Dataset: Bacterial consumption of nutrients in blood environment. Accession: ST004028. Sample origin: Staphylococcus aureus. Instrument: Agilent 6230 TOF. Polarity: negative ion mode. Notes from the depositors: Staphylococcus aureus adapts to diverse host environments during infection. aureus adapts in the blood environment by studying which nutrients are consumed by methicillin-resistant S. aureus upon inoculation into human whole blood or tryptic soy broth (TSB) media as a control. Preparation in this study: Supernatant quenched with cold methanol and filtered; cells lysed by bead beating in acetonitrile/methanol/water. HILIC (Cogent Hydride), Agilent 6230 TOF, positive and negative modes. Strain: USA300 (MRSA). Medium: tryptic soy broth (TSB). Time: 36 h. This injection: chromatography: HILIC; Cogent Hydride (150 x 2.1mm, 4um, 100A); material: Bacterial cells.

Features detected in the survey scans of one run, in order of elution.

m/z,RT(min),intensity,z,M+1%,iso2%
297.097,4.74,2.8e4,1,30,-
464.237,4.74,2.3e4,-,-,-
682.254,4.74,1.3e4,-,-,-
336.136,4.74,1.2e4,-,-,-
694.273,4.75,1.2e4,-,-,-
845.271,4.75,9.0e3,-,-,-
270.093,4.75,8.5e3,-,-,-
279.101,4.77,2.8e4,-,-,-
679.271,4.77,2.7e4,1,45,-
808.304,4.77,2.6e4,-,-,-
291.112,4.77,1.6e4,-,-,-
282.102,4.77,1.1e4,-,-,-
403.114,4.79,5.0e4,-,-,-
261.041,4.79,3.8e4,-,-,-
342.120,4.79,3.3e4,-,-,-
752.400,4.79,2.9e4,1,52,-
301.058,4.79,2.6e4,-,-,-
487.114,4.79,2.5e4,-,-,-
643.305,4.79,2.2e4,-,-,-
644.299,4.79,1.2e4,-,-,-
219.076,4.80,4.2e4,-,-,-
272.123,4.80,4.1e4,-,-,-
829.392,4.80,3.7e4,1,47,-
865.370,4.80,2.6e4,1,53,54
349.156,4.80,1.9e4,-,-,-
350.143,4.80,1.4e4,-,-,-
564.253,4.80,1.4e4,-,-,-
315.099,4.80,1.3e4,-,-,-
392.181,4.82,3.5e4,-,-,-
281.091,4.82,3.5e4,-,-,-
368.173,4.82,3.5e4,-,-,-
316.142,4.82,3.5e4,-,-,-
699.337,4.82,3.2e4,-,-,-
725.141,4.82,2.1e4,-,-,-
336.131,4.82,2.1e4,-,-,-
820.422,4.82,1.9e4,1,58,-
692.364,4.82,1.9e4,-,-,-
417.202,4.82,1.8e4,-,-,-
396.152,4.82,1.8e4,-,-,-
531.223,4.82,1.6e4,-,-,-
